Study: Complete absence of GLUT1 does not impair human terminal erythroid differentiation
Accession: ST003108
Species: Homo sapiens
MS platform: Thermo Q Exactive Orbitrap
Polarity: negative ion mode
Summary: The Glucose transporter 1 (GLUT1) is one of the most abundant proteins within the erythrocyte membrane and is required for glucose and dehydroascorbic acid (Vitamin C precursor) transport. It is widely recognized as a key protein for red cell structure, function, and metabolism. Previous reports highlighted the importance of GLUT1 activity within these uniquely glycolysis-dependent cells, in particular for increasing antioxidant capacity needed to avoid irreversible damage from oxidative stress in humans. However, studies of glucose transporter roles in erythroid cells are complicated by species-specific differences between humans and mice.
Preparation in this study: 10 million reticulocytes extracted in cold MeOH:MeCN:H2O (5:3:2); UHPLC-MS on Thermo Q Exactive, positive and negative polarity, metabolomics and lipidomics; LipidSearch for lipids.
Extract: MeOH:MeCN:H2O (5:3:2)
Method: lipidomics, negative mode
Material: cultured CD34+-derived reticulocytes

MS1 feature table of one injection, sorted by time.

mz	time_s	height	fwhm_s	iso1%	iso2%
174.992	61	4.1e4	64	-	-
181.856	61	2.6e4	40	-	-
184.858	61	2.6e4	42	-	-
178.972	61	1.9e4	16	-	-
131.060	61	1.8e4	58	-	-
231.125	61	1.8e4	7	-	-
203.029	62	3.5e4	60	-	-
265.144	62	3.0e4	3	-	-
225.185	62	2.6e4	62	-	-
185.092	62	2.0e4	27	-	-
270.146	62	1.8e4	28	-	-
217.029	62	1.5e4	4	-	-
235.120	62	1.4e4	6	-	-
242.220	63	3.2e4	64	-	-
327.135	63	2.0e4	3	-	-
211.145	63	2.8e4	63	-	-
157.035	63	2.4e4	60	-	-
213.124	63	1.7e4	27	-	-
144.056	63	1.6e4	6	-	-
169.061	63	1.6e4	25	-	-
226.119	63	1.3e4	6	-	-
145.050	63	1.3e4	3	-	-
247.120	63	1.1e4	3	-	-
392.221	64	4.2e4	9	-	-
262.156	64	1.7e4	12	-	-
146.081	64	1.2e4	6	-	-
226.181	64	8.8e4	4	-	-
286.202	64	7.9e4	3	-	-
209.118	64	3.3e4	5	-	-
162.939	64	2.4e4	27	-	-
318.228	64	2.2e4	3	-	-
192.077	64	1.5e4	11	-	-
284.162	64	1.4e4	9	-	-
594.123	64	1.1e4	3	-	-
307.191	65	2.9e4	4	-	-
231.135	65	1.7e4	26	-	-
237.149	65	1.6e4	9	-	-
266.103	65	1.6e4	3	-	-
249.136	65	1.2e4	6	-	-
263.129	65	3.3e4	3	-	-
167.143	65	1.8e4	3	-	-
325.202	65	1.8e4	3	-	-
254.089	65	1.0e4	4	-	-
131.070	66	2.1e4	62	-	-
189.979	66	1.3e4	8	-	-
174.933	66	1.0e4	5	-	-
217.014	66	8.6e3	3	-	-
526.223	67	4.7e4	3	-	-
150.055	67	1.7e4	27	-	-
168.002	67	1.5e4	10	-	-
143.020	67	1.1e4	4	-	-
207.138	67	5.1e4	4	-	-
307.155	67	4.9e4	4	-	-
150.001	67	1.3e4	24	-	-
177.077	68	1.0e4	4	-	-
213.908	68	9.9e3	3	-	-
362.970	68	8.7e4	3	-	-
187.097	68	2.6e4	64	-	-
976.485	68	2.5e4	4	64	-
301.121	68	2.3e4	3	-	-
251.165	68	1.8e4	12	-	-
296.978	68	1.7e4	3	-	-
417.228	68	1.4e4	2	-	-
204.940	68	1.2e4	6	-	-
1115.212	68	1.2e4	5	-	-
235.964	68	1.0e4	3	-	-
139.075	68	9.1e3	3	-	-
227.107	69	4.5e4	4	-	-
258.077	69	3.0e4	4	-	-
156.102	69	1.4e4	25	-	-
221.081	69	1.3e4	24	-	-
219.125	69	9.8e3	3	-	-
279.233	69	3.2e4	63	-	-
145.086	69	2.3e4	64	-	-
235.170	69	1.9e4	2	-	-
218.958	69	1.5e4	9	-	-
218.999	69	1.3e4	3	-	-
158.089	69	1.0e4	5	-	-
283.101	70	4.6e4	3	-	-
297.171	70	3.3e4	3	-	-
875.146	70	1.5e4	8	-	-
282.252	70	1.2e4	4	-	-
241.155	70	1.0e4	3	-	-
594.123	70	1.0e4	3	-	-
669.401	70	5.7e4	5	52	-
695.169	70	4.5e4	3	37	-
327.135	70	1.7e4	2	-	-
745.139	70	1.4e4	13	-	-
237.978	70	1.3e4	6	-	-
1227.338	71	1.6e5	2	77	30
267.114	71	7.4e4	3	-	-
614.173	71	5.4e4	3	-	-
160.934	71	4.4e4	55	-	-
649.142	71	4.2e4	3	32	-
373.271	71	2.6e4	2	-	-
601.165	71	1.7e4	2	-	-
214.152	71	1.2e4	3	-	-
192.981	71	1.1e4	8	-	-
269.176	71	1.0e4	6	-	-
239.126	71	1.9e5	4	-	-
569.172	71	6.3e4	3	31	-
333.085	71	4.7e4	3	-	-
255.100	71	4.6e4	4	-	-
334.083	71	4.2e4	3	-	-
299.135	71	3.6e4	3	-	-
315.113	71	3.0e4	3	-	-
711.142	71	1.9e4	3	-	-
240.059	71	1.5e4	9	-	-
1116.213	71	1.5e4	14	-	-
175.087	71	1.4e4	11	-	-
143.081	71	1.2e4	4	-	-
394.236	72	2.8e4	7	-	-
1175.179	72	1.7e4	17	-	-
143.990	72	1.6e4	11	-	-
335.081	72	1.5e4	2	-	-
234.158	72	1.4e4	26	-	-
177.066	72	1.3e4	4	-	-
267.171	72	1.3e4	17	-	-
143.020	72	1.2e4	7	-	-
216.853	72	1.2e4	6	-	-
325.148	72	3.3e4	5	-	-
148.076	72	2.0e4	58	-	-
181.123	72	1.9e4	13	-	-
299.026	72	1.2e4	7	-	-
180.855	73	4.5e4	40	-	-
245.118	73	2.6e4	4	-	-
876.146	73	1.3e4	8	-	-
231.125	73	1.3e4	4	-	-
249.055	73	1.2e4	6	-	-
181.086	73	1.1e4	3	-	-
180.859	73	1.7e5	42	-	-
170.832	73	5.3e4	9	-	-
209.849	73	4.5e4	41	-	-
146.862	73	4.0e4	9	-	-
179.856	73	3.5e4	40	-	-
327.164	73	3.2e4	6	-	-
242.051	73	2.9e4	6	-	-
218.167	73	2.4e4	3	-	-
278.981	73	2.1e4	6	-	-
378.134	73	1.3e4	3	-	-
213.908	73	1.2e4	5	-	-
216.992	73	1.1e4	24	-	-
144.865	74	5.1e4	11	-	-
346.056	74	3.1e4	9	-	-
154.868	74	2.4e4	6	-	-
211.850	74	2.3e4	42	-	-
345.168	74	2.0e4	3	-	-
132.029	74	1.9e4	9	-	-
174.113	74	1.9e4	58	-	-
212.927	74	1.5e4	15	-	-
213.113	74	1.4e4	26	-	-
195.855	74	1.4e4	4	-	-
319.094	74	2.0e5	4	10	-
153.867	74	1.8e5	7	-	-
215.032	74	1.4e5	5	-	-
155.865	74	1.3e5	7	-	-
163.839	74	1.3e5	6	-	-
165.836	74	1.3e5	6	-	-
178.858	74	1.1e5	42	-	-
322.069	74	1.0e5	5	-	-
135.894	74	7.4e4	33	-	-
295.050	74	6.7e4	4	-	-
213.055	74	5.6e4	4	-	-
167.833	74	5.0e4	5	-	-
409.223	74	4.8e4	3	-	-
217.029	74	4.6e4	5	-	-
146.045	74	4.3e4	6	-	-
240.051	74	4.3e4	5	-	-
238.089	74	4.0e4	5	-	-
277.144	74	3.7e4	3	-	-
611.145	74	3.6e4	5	-	-
132.899	74	3.2e4	12	-	-
172.829	74	3.2e4	9	-	-
328.059	74	2.4e4	4	-	-
176.980	74	2.3e4	17	-	-
171.005	74	2.2e4	10	-	-
196.854	74	2.1e4	12	-	-
213.926	74	2.0e4	8	-	-
252.074	74	2.0e4	9	-	-
353.032	74	1.8e4	4	-	-
254.090	74	1.7e4	8	-	-
227.065	74	1.7e4	2	-	-
487.100	74	1.7e4	4	-	-
303.055	74	1.5e4	3	-	-
131.034	74	1.4e4	25	-	-
191.093	74	1.4e4	9	-	-
214.048	74	1.4e4	4	-	-
364.118	74	1.3e4	3	-	-
138.066	74	1.3e4	3	-	-
302.534	74	1.3e4	4	-	-
893.156	74	1.2e4	12	-	-
606.075	75	9.2e4	5	22	-
211.075	75	8.8e4	5	-	-
176.858	75	7.5e4	42	-	-
662.102	75	4.3e4	5	-	-
540.054	75	4.1e4	5	-	-
565.048	75	2.8e4	5	-	-
157.861	75	2.4e4	6	-	-
354.030	75	2.4e4	5	-	-
337.017	75	2.0e4	6	-	-
289.046	75	2.0e4	3	-	-
311.024	75	2.0e4	4	-	-
209.060	75	1.8e4	6	-	-
205.065	75	1.8e4	5	-	-
143.034	75	1.7e4	15	-	-
272.089	75	1.5e4	9	-	-
156.865	75	1.5e4	6	-	-
198.088	75	1.5e4	13	-	-
223.109	75	1.3e4	9	-	-
174.828	75	1.2e4	4	-	-
335.090	75	1.2e4	3	-	-
345.652	75	1.1e4	2	-	-
167.107	75	1.1e4	3	-	-
320.062	75	9.7e4	6	14	-
192.856	75	4.7e4	13	-	-
335.069	75	4.7e4	5	-	-
235.969	75	2.5e4	9	-	-
194.853	75	2.4e4	10	-	-
342.044	75	2.2e4	5	-	-
345.156	75	2.1e4	4	-	-
259.073	75	2.0e4	9	-	-
193.854	75	1.6e4	6	-	-
140.985	75	1.5e4	5	-	-
305.023	75	1.5e4	5	-	-
267.114	75	1.0e5	2	15	-
350.234	75	9.9e4	3	-	-
190.859	75	8.0e4	11	-	-
291.070	75	4.7e4	2	-	-
261.150	75	3.3e4	4	-	-
168.835	75	3.1e4	12	-	-
283.192	75	2.4e4	20	-	-
467.207	75	2.0e4	2	-	-
338.043	75	1.8e4	6	-	-
193.065	75	1.7e4	3	-	-
321.171	75	1.4e4	2	-	-
265.144	75	1.3e4	2	-	-
162.048	75	1.3e4	13	-	-
255.160	75	1.2e4	14	-	-
275.165	76	2.1e5	4	18	-
365.197	76	3.3e4	2	-	-
287.114	76	1.1e4	3	-	-
223.039	76	1.1e4	6	-	-
218.958	76	1.3e4	12	-	-
269.131	77	3.8e4	3	-	-
222.077	77	3.1e4	3	-	-
610.336	77	1.4e4	4	-	-
142.086	77	1.3e4	11	-	-
309.171	77	1.5e5	3	17	-
279.160	77	3.6e4	4	-	-
281.176	77	3.6e4	5	-	-
285.207	77	3.1e4	5	-	-
209.118	77	2.2e4	5	-	-
175.087	77	1.3e4	11	-	-
177.091	77	1.1e4	3	-	-
168.077	77	9.9e3	7	-	-
373.142	78	8.9e4	3	24	32
785.173	78	5.3e4	2	46	-
168.066	78	1.6e4	26	-	-
295.182	78	1.4e4	3	-	-
201.149	78	1.1e4	12	-	-
177.066	78	9.6e3	7	-	-
193.159	78	2.7e4	3	-	-
235.170	78	1.8e4	4	-	-
205.159	78	1.6e4	4	-	-
333.207	78	1.4e4	6	-	-
174.066	78	1.3e4	8	-	-
166.063	79	9.9e4	3	-	-
151.039	79	4.3e4	3	-	-
146.024	79	1.7e4	25	-	-
394.976	79	1.6e4	2	-	-
210.113	79	1.2e4	16	-	-
214.144	79	1.1e4	7	-	-
376.988	79	1.0e4	4	-	-
217.013	79	1.0e4	12	-	-
475.201	79	4.0e4	2	-	-
243.196	79	3.9e4	11	-	-
167.070	79	2.4e4	7	-	-
371.066	79	1.5e4	13	-	-
192.077	79	1.2e4	8	-	-
237.149	79	1.2e4	10	-	-
323.186	79	1.1e4	3	-	-
288.182	79	1.1e4	4	-	-
448.307	80	6.1e4	2	-	-
370.923	80	1.3e4	3	-	-
193.086	80	1.4e5	4	11	-
240.066	80	5.9e4	3	-	-
427.234	80	2.2e4	2	-	-
487.255	80	1.8e4	2	-	-
213.908	80	1.2e4	9	-	-
284.162	80	1.1e4	6	-	-
267.160	81	1.2e4	10	-	-
877.121	81	8.6e3	2	-	-
243.160	81	1.1e5	3	13	-
289.047	81	3.4e4	3	-	-
495.260	81	3.4e4	2	-	-
236.991	81	2.7e4	14	-	-
289.130	81	2.2e4	2	-	-
219.139	81	1.8e4	3	-	-
346.130	81	1.5e4	2	-	-
1116.213	81	1.3e4	5	-	-
271.119	81	1.0e4	3	-	-
241.155	81	1.0e4	6	-	-
311.187	81	1.3e5	2	17	-
291.160	81	8.4e4	4	-	-
207.102	81	3.2e4	3	-	-
349.202	81	2.9e4	2	-	-
267.197	81	2.4e4	4	-	-
136.050	81	1.1e4	6	-	-
369.925	81	9.5e3	6	-	-
231.125	81	9.4e3	3	-	-
175.076	82	2.1e4	2	-	-
315.197	82	2.0e4	3	-	-
181.086	82	1.1e4	8	-	-
182.949	82	1.1e4	6	-	-
199.115	82	1.3e5	2	-	-
343.140	82	3.5e4	3	-	-
376.076	82	2.3e4	2	-	-
243.124	82	1.5e4	21	-	-
295.109	83	1.4e5	3	-	-
215.165	83	3.3e4	7	-	-
376.249	83	2.5e4	2	-	-
168.002	83	2.4e4	13	-	-
143.990	83	1.7e4	14	-	-
174.954	83	1.6e4	25	-	-
251.165	83	1.5e4	11	-	-
299.044	83	1.1e4	11	-	-
174.933	83	1.0e4	5	-	-
255.197	84	1.9e5	4	14	-
217.087	84	1.7e5	3	11	-
411.239	84	1.2e5	3	21	-
474.235	84	5.6e4	2	-	-
315.137	84	3.3e4	1	-	-
202.987	84	2.2e4	58	-	-
271.228	84	1.6e4	25	-	-
299.026	84	1.4e4	12	-	-
745.139	84	1.2e4	9	-	-
875.145	84	1.2e4	14	-	-
1178.177	84	1.2e4	5	-	-
174.001	84	8.9e3	4	-	-
167.107	84	8.7e3	3	-	-
208.950	84	4.4e4	57	-	-
395.244	84	1.9e4	10	-	-
177.091	84	1.6e5	3	11	-
191.107	84	7.3e4	13	-	-
371.244	84	3.0e4	3	-	-
219.007	84	2.2e4	59	-	-
378.241	84	2.1e4	20	-	-
490.229	84	1.4e4	3	-	-
269.176	84	1.1e4	8	-	-
248.080	85	6.3e4	5	-	-
697.178	85	4.3e4	2	-	-
227.022	85	1.9e4	2	-	-
370.923	85	1.2e4	5	-	-
189.979	85	1.2e4	9	-	-
166.039	85	1.1e4	4	-	-
159.014	85	1.1e4	5	-	-
306.077	85	1.3e5	3	10	-
846.422	85	1.1e5	3	50	18
393.171	85	1.0e5	2	27	-
297.117	85	6.1e4	3	-	-
539.338	85	5.2e4	3	-	-
203.074	85	4.4e4	3	-	-
273.153	85	3.4e4	3	-	-
182.921	85	2.1e4	25	-	-
159.938	85	2.0e4	60	-	-
393.963	85	1.3e4	12	-	-
477.213	85	1.3e4	14	-	-
876.144	85	1.2e4	5	-	-
237.124	85	1.1e4	9	-	-
250.156	85	1.0e4	4	-	-
284.268	86	7.0e4	66	-	-
281.249	86	6.4e4	34	20	-
249.186	86	4.7e4	4	-	-
297.243	86	4.3e4	65	-	-
445.187	86	3.3e4	3	-	-
346.975	86	2.6e4	3	-	-
1177.178	86	1.9e4	24	-	-
168.988	86	1.9e4	5	-	-
237.974	86	1.6e4	3	-	-
207.138	86	1.5e4	13	-	-
218.999	86	1.2e4	12	-	-
376.987	86	1.1e4	2	-	-
237.950	86	1.0e4	3	-	-
201.035	86	9.6e3	8	-	-
199.079	86	8.3e4	3	-	-
339.163	86	4.3e4	9	-	-
247.100	86	4.1e4	2	-	-
380.175	86	4.0e4	3	-	-
353.156	86	3.3e4	2	-	-
633.310	86	3.3e4	2	-	-
177.022	86	2.0e4	2	-	-
177.967	86	1.8e4	25	-	-
227.990	86	1.2e4	6	-	-
200.129	86	1.0e4	10	-	-
255.219	86	8.6e3	6	-	-
367.176	87	4.7e4	2	-	-
327.164	87	3.3e4	4	-	-
243.953	87	2.5e4	20	-	-
257.212	87	2.3e4	4	-	-
248.165	87	2.2e4	2	-	-
